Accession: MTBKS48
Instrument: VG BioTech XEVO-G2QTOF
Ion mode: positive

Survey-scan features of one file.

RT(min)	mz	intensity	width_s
6.36	130.967	5.2e2	3
6.37	171.994	2.9e2	5
6.37	184.989	3.0e2	1
6.38	130.967	4.9e2	2
6.39	112.020	4.2e2	1
6.39	171.153	4.3e2	1
6.40	186.957	7.5e2	2
6.40	182.988	3.5e2	2
6.41	110.018	4.4e2	1
6.41	111.024	3.6e2	1
6.41	171.150	4.5e2	2
6.42	154.991	4.5e2	3
6.43	128.951	4.2e2	3
6.43	220.085	3.2e2	1
6.43	130.967	5.9e2	3
6.43	110.020	8.0e2	1
6.44	220.082	4.1e2	2
6.46	182.985	4.2e2	5
6.47	182.990	3.5e2	1
6.47	112.018	4.2e2	1
6.49	186.956	6.0e2	2
6.49	128.948	4.0e2	1
6.51	186.954	6.2e2	2
6.51	139.988	3.7e2	2
6.52	128.951	4.7e2	1
6.52	184.985	3.1e2	0
6.54	130.966	4.5e2	5
6.55	139.988	4.2e2	2
6.56	182.988	2.9e2	1
6.57	154.990	4.6e2	3
6.58	112.019	5.2e2	1
6.58	154.992	3.1e2	1
6.58	199.181	8.1e2	3
6.60	169.978	6.6e2	6
6.61	112.017	3.3e2	0
6.62	128.949	3.2e2	1
6.63	130.968	4.1e2	3
6.63	169.977	6.3e2	3
6.64	128.952	4.2e2	1
6.64	186.954	6.8e2	1
6.65	182.987	4.6e2	1
6.65	110.020	4.9e2	4
6.65	186.957	7.4e2	5
6.65	110.022	8.1e2	1
6.67	169.980	6.3e2	1
6.68	139.989	3.4e2	4
6.68	128.950	4.4e2	1
6.69	112.018	4.6e2	1
6.69	130.967	5.0e2	3
6.69	184.987	3.0e2	1
6.69	128.951	4.0e2	2
6.72	186.957	7.4e2	3
6.72	139.987	4.1e2	1
6.72	184.987	3.9e2	1
6.73	110.021	5.9e2	3
6.74	184.076	4.7e2	1
6.75	182.984	3.5e2	0
6.76	112.016	3.4e2	2
6.76	169.977	5.8e2	3
6.78	186.960	6.3e2	2
6.78	128.948	3.4e2	2
6.79	182.988	3.1e2	1
6.79	154.988	4.5e2	1
6.79	109.027	3.1e2	1
6.80	110.020	4.7e2	4
6.80	182.983	3.7e2	3
6.80	127.036	5.4e2	1
6.80	231.047	4.1e2	1
6.80	186.957	6.3e2	2
6.81	109.029	3.7e2	1
6.81	317.047	6.2e2	1
6.82	127.039	6.4e2	3
6.83	112.018	5.6e2	1
6.84	154.991	4.0e2	1
6.84	231.051	3.0e2	1
6.84	186.959	6.3e2	1
6.84	171.148	3.6e2	1
6.85	317.051	3.4e2	1
6.85	154.985	2.9e2	1
6.85	128.950	5.0e2	1
6.86	181.120	4.4e2	1
6.87	156.991	3.0e2	1
6.87	169.977	5.7e2	5
6.89	184.986	3.7e2	2
6.90	130.969	4.0e2	1
6.90	130.966	5.5e2	1
6.90	182.985	4.4e2	1
6.90	128.952	3.1e2	1
6.91	228.198	3.2e2	2
6.92	271.276	3.4e2	1
6.93	112.020	4.6e2	1
6.93	154.990	4.5e2	5
6.93	186.957	5.7e2	6
6.93	141.981	3.8e2	1
6.93	169.975	3.7e2	1
6.93	228.194	3.6e2	1
6.94	271.273	4.2e2	2
6.95	198.185	3.4e2	1
6.95	175.150	3.2e2	2
6.95	186.958	7.1e2	2
6.95	193.159	3.1e2	2
6.96	186.954	6.0e2	1
6.96	169.978	5.6e2	6
6.97	198.185	3.8e2	1
6.97	182.985	3.4e2	3
6.97	193.159	4.1e2	1
6.98	112.017	4.3e2	2
6.98	175.147	3.4e2	1
6.98	171.992	2.9e2	3
6.99	128.950	4.2e2	2
6.99	193.162	3.2e2	1
7.00	175.150	4.9e2	2
7.01	141.984	3.8e2	0
7.02	182.987	3.8e2	3
7.02	186.955	5.1e2	1
7.02	193.159	3.7e2	3
7.03	169.980	4.7e2	2
7.03	184.988	3.0e2	2
7.03	130.970	3.3e2	1
7.03	675.264	4.8e2	1
7.03	128.951	3.9e2	1
7.04	154.990	5.0e2	4
7.04	186.958	6.1e2	3
7.05	181.122	5.6e2	2
7.05	110.020	7.2e2	1
7.05	130.966	4.3e2	5
7.05	169.977	5.1e2	3
7.05	170.099	3.0e2	1
7.08	675.263	3.3e2	1
7.08	181.125	3.2e2	1
7.08	186.954	5.7e2	1
7.09	234.100	6.1e2	2
7.09	158.154	7.5e2	4
7.10	182.985	3.4e2	3
7.10	139.987	3.9e2	1
7.10	186.957	5.2e2	1
7.11	234.104	3.3e2	1
7.12	112.020	5.5e2	1
7.13	112.017	4.2e2	1
7.13	182.987	3.5e2	1
7.14	110.023	3.0e2	1
7.15	169.978	5.7e2	4
7.16	128.953	3.0e2	1
7.16	229.189	3.2e2	1
7.17	130.966	4.8e2	1
7.17	184.985	3.1e2	2
7.18	223.065	4.8e2	1
7.18	169.977	5.3e2	3
7.18	186.957	6.2e2	1
7.20	139.992	3.0e2	2
7.20	112.016	3.9e2	1
7.20	128.951	3.3e2	3
7.21	127.040	3.2e2	2
7.22	335.063	3.0e2	0
7.22	90.506	2.9e2	1
7.22	223.063	3.0e2	1
7.22	154.989	3.2e2	2
7.22	226.200	4.3e2	2
7.23	200.238	8.4e2	5
7.25	156.993	3.0e2	1
7.25	186.954	7.1e2	1
7.25	182.986	5.0e2	2
7.25	130.967	3.8e2	1
7.26	154.992	3.3e2	2
7.32	110.021	5.7e2	1
7.32	186.960	3.7e2	1
7.33	243.284	3.6e2	2
7.33	112.016	4.2e2	1
7.33	128.951	3.0e2	1
7.34	139.991	3.1e2	1
7.35	169.978	5.6e2	1
7.36	182.985	3.7e2	2
7.38	214.251	4.0e2	1
7.39	214.256	3.2e2	1
7.39	184.984	3.7e2	3
7.40	130.966	3.7e2	1
7.41	139.988	3.7e2	4
7.43	112.018	7.1e2	1
7.43	128.951	3.8e2	3
7.44	186.956	7.5e2	4
7.45	154.991	3.9e2	4
7.45	90.508	3.0e2	1
7.46	130.966	3.6e2	4
7.46	182.984	4.2e2	1
7.47	141.984	2.9e2	1
7.51	156.991	3.1e2	1
7.52	282.911	3.2e2	1
7.52	141.983	3.0e2	1
7.52	139.988	3.6e2	3
7.53	182.985	4.3e2	2
7.55	169.973	2.9e2	1
7.55	172.167	4.4e2	1
7.55	172.169	5.8e2	4
7.58	130.967	3.5e2	1
7.58	154.990	3.8e2	2
7.59	150.025	4.9e2	1
7.59	223.095	3.1e2	1
7.60	150.028	7.7e2	2
7.60	245.078	6.2e2	2
7.61	130.964	3.2e2	1
